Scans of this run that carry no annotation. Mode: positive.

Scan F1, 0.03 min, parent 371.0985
355.068,413 / 339.038,19 / 299.061,53 / 285.008,999 / 281.049,40
268.977,80 / 266.998,46 / 149.044,38 / 91.057,142

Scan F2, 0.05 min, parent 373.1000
357.064,144 / 313.680,19 / 301.058,88 / 287.005,999 / 286.009,181
285.008,270 / 283.046,38 / 270.974,106 / 268.991,51 / 266.990,41
266.779,18 / 167.056,20 / 164.093,19 / 142.971,19 / 138.890,24
113.870,20 / 93.054,56 / 91.057,259

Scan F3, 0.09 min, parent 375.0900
359.063,721 / 343.032,36 / 341.015,30 / 303.053,42 / 294.924,33
289.002,999 / 288.005,305 / 287.005,596 / 286.008,62 / 272.970,58
270.971,39 / 268.993,33 / 266.989,37 / 221.798,26 / 205.077,31
93.054,132 / 92.059,32 / 91.057,208

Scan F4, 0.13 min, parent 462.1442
429.081,211 / 359.027,999 / 347.064,161 / 345.172,139 / 341.017,377
326.957,247 / 280.900,178 / 222.917,165 / 203.090,157 / 201.969,146

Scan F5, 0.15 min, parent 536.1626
415.034,124 / 359.027,136 / 355.068,22 / 344.975,360 / 341.016,69
326.964,45 / 324.984,13 / 299.060,999 / 283.029,29 / 281.050,639
239.094,61 / 225.042,68 / 223.062,74 / 221.083,108 / 167.055,179
149.044,551 / 91.057,32

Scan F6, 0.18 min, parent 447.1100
361.024,999 / 360.027,108 / 359.027,186 / 344.993,57 / 343.014,495
342.017,72 / 341.017,81 / 326.983,102 / 261.071,148 / 227.041,39
225.052,40 / 169.052,34 / 167.054,87 / 151.041,103 / 150.043,43
149.044,319 / 149.022,41 / 91.057,90

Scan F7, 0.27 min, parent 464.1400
455.970,47 / 454.912,47 / 453.085,24 / 447.734,57 / 447.092,999
446.149,353 / 431.070,18 / 429.247,49 / 422.941,19 / 419.958,34
418.112,27 / 410.245,15 / 408.070,21 / 404.137,27 / 403.329,16
402.304,16 / 339.320,37 / 196.992,24

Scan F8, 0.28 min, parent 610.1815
418.993,78 / 415.035,73 / 400.983,98 / 373.078,12 / 355.068,999
344.975,60 / 299.060,230 / 285.008,369 / 281.050,125 / 268.976,21
266.997,12 / 239.094,152 / 225.042,29 / 221.083,239 / 184.073,14
167.055,53 / 149.044,139 / 91.057,47

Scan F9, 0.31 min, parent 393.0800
375.190,341 / 337.006,341 / 335.299,404 / 330.249,337 / 222.123,334
221.871,347 / 217.894,276 / 189.144,393 / 174.163,340 / 155.010,999
140.972,379 / 133.027,350 / 124.124,311 / 120.081,385

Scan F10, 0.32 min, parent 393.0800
384.747,182 / 383.942,121 / 376.197,219 / 375.210,999 / 365.116,200
356.251,115 / 351.160,113 / 349.154,287 / 347.103,146 / 335.306,122
333.180,206 / 322.305,117 / 321.131,116 / 305.083,167 / 281.234,190
239.209,284 / 154.968,340 / 149.968,144

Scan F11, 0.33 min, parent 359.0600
359.064,999 / 343.033,38 / 289.003,789 / 288.005,317 / 287.005,568
286.009,73 / 272.971,57 / 271.974,24 / 270.975,37 / 269.992,13
268.994,33 / 238.049,121 / 224.068,16 / 136.038,26 / 108.044,14
93.054,105 / 92.057,27 / 91.057,176

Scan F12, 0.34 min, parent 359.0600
343.092,181 / 342.055,148 / 341.148,519 / 313.020,109 / 299.207,54
297.279,51 / 288.998,141 / 286.958,143 / 285.141,58 / 271.926,80
270.958,999 / 269.954,332 / 268.972,596 / 268.005,78 / 238.040,229
224.052,136 / 213.000,95 / 135.971,52

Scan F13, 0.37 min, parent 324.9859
316.255,69 / 308.104,177 / 307.169,999 / 306.135,201 / 297.204,130
290.160,89 / 289.207,89 / 284.046,66 / 283.096,80 / 281.135,146
279.175,180 / 269.170,115 / 266.979,63 / 265.208,155 / 263.133,102
261.214,67 / 255.161,98 / 211.063,111

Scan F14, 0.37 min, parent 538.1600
522.913,140 / 521.916,256 / 460.947,132 / 417.033,587 / 416.037,113
361.024,179 / 346.973,327 / 344.974,132 / 301.057,999 / 300.061,413
299.060,821 / 283.047,531 / 282.050,284 / 281.050,576 / 223.063,106
167.055,233 / 151.040,187 / 149.044,638

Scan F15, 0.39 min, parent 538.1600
529.926,25 / 528.948,44 / 528.144,28 / 522.893,22 / 521.815,48
521.152,999 / 520.294,279 / 519.200,68 / 505.104,374 / 504.213,17
503.331,18 / 502.110,22 / 494.211,29 / 493.220,21 / 476.157,16
282.986,107 / 282.028,53 / 281.003,77

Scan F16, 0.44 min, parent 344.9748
336.028,49 / 328.931,53 / 328.108,111 / 327.154,999 / 326.184,200
317.082,37 / 309.105,48 / 301.100,59 / 300.110,28 / 299.161,76
288.140,26 / 283.122,29 / 263.161,28 / 245.174,27 / 231.094,37
217.081,27 / 213.075,58 / 199.096,38

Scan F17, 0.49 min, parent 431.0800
422.388,131 / 419.244,40 / 414.140,235 / 413.180,999 / 412.268,174
396.237,30 / 395.237,108 / 387.182,98 / 385.359,65 / 371.171,37
369.190,30 / 360.988,28 / 343.010,420 / 342.001,87 / 340.991,82
320.905,275 / 318.922,130 / 311.254,40

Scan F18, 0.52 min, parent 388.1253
379.353,48 / 378.388,26 / 371.174,999 / 370.165,433 / 369.190,212
360.090,42 / 353.161,62 / 352.194,58 / 351.216,24 / 344.100,34
342.172,30 / 331.130,23 / 328.131,33 / 327.202,27 / 326.137,27
227.111,27 / 213.078,22 / 199.079,24

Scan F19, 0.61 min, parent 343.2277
327.878,17 / 326.943,103 / 326.085,84 / 325.185,999 / 315.171,20
313.000,54 / 307.176,32 / 299.151,29 / 297.204,25 / 287.065,21
283.171,29 / 269.265,21 / 247.204,49 / 243.020,70 / 240.188,443
149.092,18 / 122.996,19 / 95.070,19

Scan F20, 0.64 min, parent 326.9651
310.079,74 / 309.146,560 / 308.197,276 / 296.967,45 / 283.159,61
281.237,61 / 271.244,42 / 267.199,66 / 253.166,122 / 251.960,75
250.981,999 / 239.177,46 / 235.188,51 / 221.079,54 / 211.103,43
177.089,58 / 174.944,136 / 133.027,121

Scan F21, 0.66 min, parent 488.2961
480.343,65 / 479.568,382 / 471.238,608 / 470.246,999 / 460.299,48
453.165,222 / 452.209,82 / 445.918,53 / 444.246,163 / 429.202,57
428.371,70 / 426.244,98 / 421.480,55 / 415.201,718 / 401.078,123
396.985,74 / 384.699,56 / 322.013,58

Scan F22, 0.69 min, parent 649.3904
641.010,219 / 640.180,240 / 634.549,92 / 633.027,101 / 632.299,384
631.404,999 / 630.546,147 / 616.236,181 / 614.396,180 / 613.443,181
606.397,102 / 605.284,174 / 589.299,106 / 557.806,118 / 551.353,134
504.069,82 / 464.494,94 / 411.048,87

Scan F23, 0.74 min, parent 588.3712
580.326,215 / 579.591,467 / 578.651,216 / 577.585,190 / 576.571,456
575.661,196 / 572.089,103 / 571.238,999 / 570.286,855 / 553.353,637
552.480,239 / 545.475,110 / 544.482,233 / 543.571,107 / 528.222,109
501.234,106 / 425.431,148 / 399.296,177

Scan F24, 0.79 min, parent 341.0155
331.979,66 / 325.923,173 / 324.986,129 / 324.145,99 / 323.099,999
322.154,132 / 305.184,79 / 299.170,39 / 297.171,62 / 295.038,63
285.208,91 / 281.127,69 / 280.187,43 / 269.014,47 / 267.182,89
249.268,36 / 221.147,36 / 137.136,37

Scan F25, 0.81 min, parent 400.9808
391.320,79 / 386.013,159 / 384.205,172 / 383.194,999 / 382.431,373
373.142,82 / 357.192,84 / 341.086,112 / 337.869,67 / 327.063,94
301.229,189 / 300.203,452 / 299.130,146 / 284.229,76 / 283.157,87
255.204,103 / 227.144,87 / 201.194,87

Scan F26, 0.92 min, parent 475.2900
467.006,30 / 466.008,41 / 459.535,37 / 458.145,93 / 457.253,208
439.330,46 / 432.316,18 / 431.228,32 / 429.230,23 / 419.210,999
417.436,26 / 416.210,319 / 415.177,51 / 413.199,19 / 378.975,29
377.269,39 / 363.173,143 / 237.972,34

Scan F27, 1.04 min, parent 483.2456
474.857,97 / 474.102,66 / 466.076,347 / 465.074,999 / 463.651,70
448.325,50 / 447.197,112 / 441.374,49 / 439.171,95 / 437.396,49
423.260,90 / 415.176,961 / 409.139,52 / 397.228,65 / 385.267,50
369.259,59 / 227.161,141 / 199.078,55

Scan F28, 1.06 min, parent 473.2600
464.896,70 / 464.223,187 / 456.206,488 / 455.202,999 / 451.379,93
445.226,108 / 442.052,57 / 437.289,97 / 431.060,249 / 429.293,415
427.728,66 / 417.230,272 / 413.201,272 / 411.254,65 / 399.248,89
377.110,85 / 375.276,64 / 339.281,75

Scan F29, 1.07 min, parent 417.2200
417.222,113 / 399.091,41 / 346.972,70 / 297.086,40 / 185.814,32
121.092,171 / 120.088,651 / 119.085,999 / 107.148,30 / 90.910,32

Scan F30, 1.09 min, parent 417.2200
409.102,88 / 408.041,159 / 401.041,284 / 400.220,325 / 399.182,999
395.359,91 / 381.349,102 / 375.080,89 / 373.238,225 / 357.169,153
347.115,76 / 297.200,190 / 296.261,156 / 284.166,82 / 278.178,71
121.090,114 / 120.077,222 / 119.057,539

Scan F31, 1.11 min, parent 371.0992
355.068,366 / 339.036,20 / 299.060,44 / 285.008,999 / 281.049,33
268.977,91 / 266.997,62 / 167.055,13 / 149.044,24 / 91.057,152

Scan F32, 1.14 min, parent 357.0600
341.034,39 / 287.005,999 / 286.008,282 / 285.008,317 / 270.974,83
269.977,25 / 268.995,39 / 267.998,20 / 93.054,43 / 92.057,19
91.057,195

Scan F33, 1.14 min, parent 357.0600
347.973,10 / 341.045,79 / 340.069,30 / 339.256,35 / 286.966,129
286.021,20 / 284.996,33 / 270.984,41 / 269.944,23 / 268.984,999
268.009,257 / 266.995,285 / 207.025,15 / 135.036,14

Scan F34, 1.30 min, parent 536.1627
520.915,58 / 415.034,351 / 359.027,140 / 355.067,18 / 344.975,237
341.016,85 / 326.963,29 / 299.060,999 / 283.031,13 / 281.050,582
239.094,58 / 225.042,27 / 223.063,86 / 221.083,101 / 167.055,137
149.044,415 / 91.057,17

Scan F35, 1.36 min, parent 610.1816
425.321,15 / 418.993,68 / 415.035,63 / 400.982,84 / 359.029,15
355.068,999 / 344.975,50 / 299.060,195 / 285.008,356 / 281.050,113
268.977,22 / 266.993,22 / 239.094,141 / 225.040,20 / 221.083,237
167.054,48 / 149.044,132 / 91.057,39

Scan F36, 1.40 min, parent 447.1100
361.023,999 / 360.028,129 / 359.027,146 / 344.991,80 / 343.014,401
342.018,56 / 341.015,107 / 326.980,65 / 261.072,32 / 251.725,31
227.039,67 / 225.043,63 / 223.060,36 / 167.055,79 / 151.041,97
149.044,321 / 119.085,87 / 91.057,92

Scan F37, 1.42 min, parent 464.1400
428.986,202 / 428.441,146 / 404.938,999 / 389.922,159 / 381.659,153
349.663,165 / 346.268,129 / 317.812,146 / 284.172,149 / 232.905,149
155.899,160 / 142.842,141 / 123.010,185

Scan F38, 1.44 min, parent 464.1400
458.706,47 / 455.736,39 / 454.957,52 / 452.998,41 / 447.111,999
446.224,450 / 441.124,32 / 429.247,66 / 428.134,26 / 421.147,35
420.166,48 / 417.987,24 / 404.090,20 / 396.876,19 / 366.164,34
339.312,55 / 196.993,24 / 184.157,33

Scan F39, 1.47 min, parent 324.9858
308.279,260 / 307.174,999 / 306.166,136 / 293.191,70 / 290.199,185
289.227,121 / 281.070,109 / 279.243,130 / 272.293,48 / 269.147,177
265.157,103 / 263.032,66 / 261.149,50 / 255.190,134 / 243.229,49
211.113,76 / 209.103,86 / 163.071,49

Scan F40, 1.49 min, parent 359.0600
350.773,51 / 343.062,157 / 342.161,152 / 341.139,742 / 323.162,46
315.271,173 / 313.129,85 / 298.333,56 / 288.990,139 / 288.044,76
287.007,141 / 273.129,41 / 270.952,999 / 270.010,389 / 268.955,669
238.021,437 / 224.123,110 / 209.074,74

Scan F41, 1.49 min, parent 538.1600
522.915,207 / 521.916,319 / 460.948,159 / 417.032,639 / 416.034,121
361.023,208 / 346.974,270 / 344.973,135 / 301.057,999 / 300.061,406
299.060,928 / 283.047,608 / 282.050,255 / 281.050,531 / 167.055,243
151.041,165 / 150.043,128 / 149.044,629

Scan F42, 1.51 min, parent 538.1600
528.345,17 / 523.110,21 / 522.016,19 / 521.115,999 / 520.163,127
519.422,49 / 505.097,312 / 504.154,24 / 503.262,12 / 451.269,10
433.289,25 / 353.254,18 / 339.200,20 / 283.017,83 / 281.982,46
280.978,77

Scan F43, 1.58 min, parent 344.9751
336.104,18 / 329.022,180 / 328.175,85 / 327.147,999 / 326.183,106
322.692,17 / 317.151,21 / 315.048,53 / 313.294,23 / 309.204,22
301.045,62 / 299.124,23 / 289.157,20 / 288.264,17 / 257.238,18
233.138,59 / 226.255,20 / 213.075,27

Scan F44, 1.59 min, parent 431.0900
413.074,583 / 395.065,108 / 361.024,208 / 360.027,36 / 359.025,30
344.996,22 / 343.014,96 / 342.017,18 / 326.983,46 / 323.079,22
311.293,49 / 210.949,41 / 208.952,82 / 167.055,42 / 151.041,37
149.044,111 / 98.984,999 / 91.057,38

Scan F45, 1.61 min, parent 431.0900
422.213,30 / 414.016,113 / 413.097,999 / 412.189,28 / 408.435,26
395.086,23 / 387.197,27 / 360.990,58 / 342.998,989 / 342.033,159
341.014,200 / 321.818,37 / 320.877,791 / 318.913,381 / 312.311,20
311.361,56 / 211.025,29 / 208.902,69

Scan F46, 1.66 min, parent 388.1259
382.702,162 / 379.307,147 / 371.965,69 / 371.144,999 / 370.114,732
369.294,243 / 365.902,63 / 353.159,110 / 346.321,54 / 345.218,53
343.277,48 / 335.323,45 / 332.188,79 / 327.952,144 / 326.271,50
274.094,52 / 267.004,42 / 102.117,71

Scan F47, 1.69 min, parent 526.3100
518.045,33 / 517.310,61 / 510.357,14 / 509.306,267 / 508.289,999
491.164,21 / 490.310,22 / 483.300,18 / 482.244,28 / 479.917,18
467.247,16 / 466.348,29 / 428.280,20 / 421.263,36 / 392.288,19
385.290,145 / 341.287,163 / 339.241,16

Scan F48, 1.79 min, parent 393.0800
393.085,317 / 337.024,264 / 281.172,263 / 271.713,167 / 224.972,176
164.948,136 / 162.991,155 / 155.010,999 / 115.838,157 / 95.085,334

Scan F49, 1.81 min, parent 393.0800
384.433,341 / 378.377,66 / 376.352,321 / 375.276,999 / 357.297,153
350.290,60 / 349.190,173 / 347.263,113 / 336.728,72 / 333.167,67
330.233,75 / 283.083,62 / 281.127,130 / 253.134,64 / 239.217,138
181.100,72 / 154.955,594 / 140.920,71

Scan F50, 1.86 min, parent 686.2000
677.008,84 / 675.176,51 / 674.285,424 / 669.168,264 / 668.248,161
660.030,81 / 645.257,59 / 588.509,81 / 568.761,105 / 431.091,999
430.069,324 / 429.098,485 / 357.037,141 / 356.118,86 / 355.043,108
343.066,111 / 342.053,84 / 340.997,50

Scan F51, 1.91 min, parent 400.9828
392.944,217 / 392.226,99 / 385.958,390 / 384.109,226 / 383.222,999
382.280,434 / 368.826,97 / 365.307,218 / 359.131,114 / 357.109,122
341.242,114 / 329.250,94 / 311.375,150 / 301.082,456 / 300.140,665
299.267,348 / 282.250,85 / 201.082,130

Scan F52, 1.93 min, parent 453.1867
444.806,141 / 443.870,169 / 437.216,74 / 436.111,587 / 435.198,999
434.320,175 / 423.175,70 / 422.260,85 / 417.230,173 / 411.231,125
409.260,126 / 393.221,125 / 355.265,120 / 352.182,112 / 341.307,68
339.275,115 / 227.192,88 / 210.200,92

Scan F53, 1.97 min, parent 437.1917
437.191,999 / 369.364,16 / 296.814,14 / 285.838,12 / 226.245,13
223.785,11 / 221.272,12 / 212.946,32 / 210.949,26 / 196.061,14
195.168,11 / 166.802,16 / 164.048,13 / 144.041,12 / 102.938,10
100.115,11 / 98.984,221

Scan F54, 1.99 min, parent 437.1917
420.131,314 / 419.206,999 / 418.336,190 / 414.717,88 / 402.252,55
401.182,196 / 393.285,120 / 381.250,95 / 380.227,63 / 379.216,54
376.863,52 / 339.275,60 / 327.071,86 / 326.234,47 / 324.849,485
322.958,479 / 267.246,49 / 212.957,53

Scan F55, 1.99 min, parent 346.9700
329.152,23 / 329.050,314 / 311.039,96 / 298.282,22 / 271.960,34
269.978,66 / 254.043,66 / 239.080,33 / 232.880,21 / 219.947,23
199.144,22 / 185.925,20 / 147.109,19 / 146.832,24 / 110.140,24
109.047,49 / 108.044,999

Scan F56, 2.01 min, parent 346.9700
337.310,47 / 330.132,72 / 329.006,999 / 319.244,40 / 312.081,24
311.273,21 / 305.180,31 / 303.247,35 / 291.261,28 / 287.133,47
285.193,21 / 256.217,23 / 249.191,43 / 240.096,48 / 239.095,21
225.055,21 / 177.991,29 / 108.066,157

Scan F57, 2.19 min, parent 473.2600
473.257,322 / 464.553,307 / 456.182,492 / 455.135,999 / 451.974,103
438.269,63 / 437.372,74 / 431.035,442 / 429.317,210 / 427.247,75
417.199,250 / 416.233,138 / 413.048,377 / 411.906,103 / 399.113,61
397.348,146 / 384.130,62 / 318.824,76

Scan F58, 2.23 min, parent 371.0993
355.068,375 / 339.037,23 / 299.060,59 / 285.008,999 / 281.050,39
268.977,99 / 266.997,53 / 167.054,11 / 149.043,23 / 91.057,154

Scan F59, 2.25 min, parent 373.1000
357.066,115 / 301.057,90 / 287.005,999 / 286.007,178 / 285.008,260
283.047,56 / 273.954,24 / 270.974,93 / 268.993,74 / 215.252,29
168.934,26 / 149.821,25 / 116.909,27 / 93.054,62 / 92.058,41
91.057,218

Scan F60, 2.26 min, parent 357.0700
357.066,843 / 341.035,32 / 305.014,11 / 287.005,999 / 286.008,177
285.008,267 / 270.974,72 / 269.977,16 / 268.994,48 / 93.054,39
92.056,15 / 91.057,171

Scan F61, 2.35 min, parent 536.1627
520.914,52 / 415.034,350 / 399.001,13 / 359.026,148 / 355.069,22
344.974,253 / 341.016,82 / 326.964,34 / 299.060,999 / 283.029,15
281.050,604 / 239.093,59 / 225.042,31 / 223.062,91 / 221.083,118
167.055,145 / 149.044,411 / 91.057,22

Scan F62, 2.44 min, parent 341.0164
325.999,329 / 325.063,160 / 324.224,137 / 323.122,999 / 322.188,156
313.304,48 / 305.248,69 / 299.213,42 / 297.108,28 / 285.292,98
284.163,32 / 283.216,25 / 277.079,34 / 267.269,62 / 266.270,34
253.250,32 / 235.077,28 / 171.117,35

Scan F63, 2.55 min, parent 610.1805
568.358,39 / 563.059,35 / 418.991,152 / 400.983,154 / 355.068,747
344.975,127 / 334.201,38 / 299.060,380 / 285.008,999 / 281.050,235
268.976,72 / 239.093,223 / 221.083,451 / 167.055,111 / 149.044,262
100.860,38 / 100.019,37 / 91.057,132

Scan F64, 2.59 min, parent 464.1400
455.527,91 / 447.101,999 / 446.125,427 / 445.045,35 / 443.224,20
442.399,30 / 433.396,16 / 429.204,19 / 420.119,60 / 402.278,13
345.856,16 / 344.836,23 / 328.327,19 / 312.122,14 / 197.099,25
171.129,21 / 124.060,39 / 123.001,22

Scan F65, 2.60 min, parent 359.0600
359.063,999 / 343.033,36 / 289.003,796 / 288.006,555 / 287.005,777
286.008,143 / 285.005,29 / 272.971,59 / 271.975,31 / 270.974,64
269.997,22 / 238.049,252 / 224.070,31 / 136.038,34 / 108.043,37
93.054,102 / 92.057,47 / 91.057,190

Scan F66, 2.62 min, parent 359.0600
343.086,158 / 342.042,198 / 341.050,825 / 331.153,59 / 327.068,67
315.237,92 / 313.108,57 / 288.987,71 / 288.067,64 / 287.103,104
270.950,999 / 269.946,329 / 269.002,633 / 267.979,62 / 251.122,84
238.025,305 / 223.983,178 / 213.130,61

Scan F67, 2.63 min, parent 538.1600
522.911,201 / 521.915,344 / 509.093,139 / 502.055,193 / 491.087,179
460.953,188 / 417.032,542 / 361.024,147 / 346.972,265 / 301.057,999
300.060,366 / 299.060,829 / 283.047,614 / 282.049,199 / 281.050,604
167.054,228 / 151.040,188 / 149.044,601

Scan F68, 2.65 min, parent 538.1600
529.080,38 / 526.589,20 / 523.049,16 / 522.067,36 / 521.137,999
520.158,275 / 519.243,46 / 505.120,359 / 504.200,13 / 503.272,15
502.331,15 / 493.203,17 / 433.317,16 / 353.247,23 / 339.403,16
283.021,88 / 282.032,43 / 281.027,69

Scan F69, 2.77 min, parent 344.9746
336.390,16 / 328.971,113 / 328.198,115 / 327.130,999 / 326.287,181
317.236,17 / 315.151,19 / 313.300,40 / 309.232,38 / 302.047,19
300.932,57 / 298.278,18 / 288.263,38 / 271.135,15 / 267.067,21
245.288,19 / 233.069,84 / 226.257,16

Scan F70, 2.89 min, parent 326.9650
310.117,27 / 309.230,204 / 308.230,50 / 299.143,16 / 297.054,22
291.117,17 / 283.039,29 / 282.081,14 / 267.275,30 / 253.048,35
251.760,33 / 250.955,999 / 239.233,14 / 227.125,13 / 221.133,31
177.124,28 / 174.936,109 / 133.128,57

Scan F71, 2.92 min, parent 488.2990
479.894,124 / 479.195,150 / 473.267,56 / 472.160,87 / 471.298,466
470.147,338 / 466.845,67 / 453.319,166 / 452.089,73 / 448.504,49
445.216,56 / 444.344,91 / 429.272,105 / 428.073,81 / 415.251,999
401.100,128 / 400.429,51 / 295.249,45

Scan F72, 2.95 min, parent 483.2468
474.534,101 / 473.675,44 / 467.190,56 / 466.188,314 / 465.108,999
460.719,31 / 452.960,35 / 448.191,34 / 446.893,55 / 441.444,36
439.239,105 / 424.190,32 / 423.278,86 / 421.132,29 / 415.258,362
353.175,30 / 227.144,93 / 199.124,32

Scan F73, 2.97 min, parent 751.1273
734.276,999 / 733.327,561 / 732.404,250 / 716.244,841 / 715.623,189
709.652,75 / 707.487,190 / 706.286,74 / 705.385,90 / 667.042,73
664.969,88 / 663.429,93 / 653.721,327 / 652.629,160 / 613.381,99
609.906,79 / 566.672,79 / 424.077,75

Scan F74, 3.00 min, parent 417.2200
411.284,45 / 408.928,60 / 408.035,88 / 400.995,425 / 400.200,268
399.134,999 / 386.199,46 / 381.267,143 / 373.209,145 / 371.271,63
361.098,59 / 357.295,48 / 297.091,162 / 296.120,76 / 281.049,49
121.111,142 / 120.010,326 / 119.024,399

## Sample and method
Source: Homo sapiens
Instrument: LTQ Orbitrap Velos
Preparation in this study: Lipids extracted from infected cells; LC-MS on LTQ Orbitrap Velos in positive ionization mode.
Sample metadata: treatment: icSARS-CoV infection; material: cells; method: lipidomics, positive ionization, LTQ Orbitrap Velos; time: 24 h post-infection; strain: 2B4; dose: MOI 5
Dataset: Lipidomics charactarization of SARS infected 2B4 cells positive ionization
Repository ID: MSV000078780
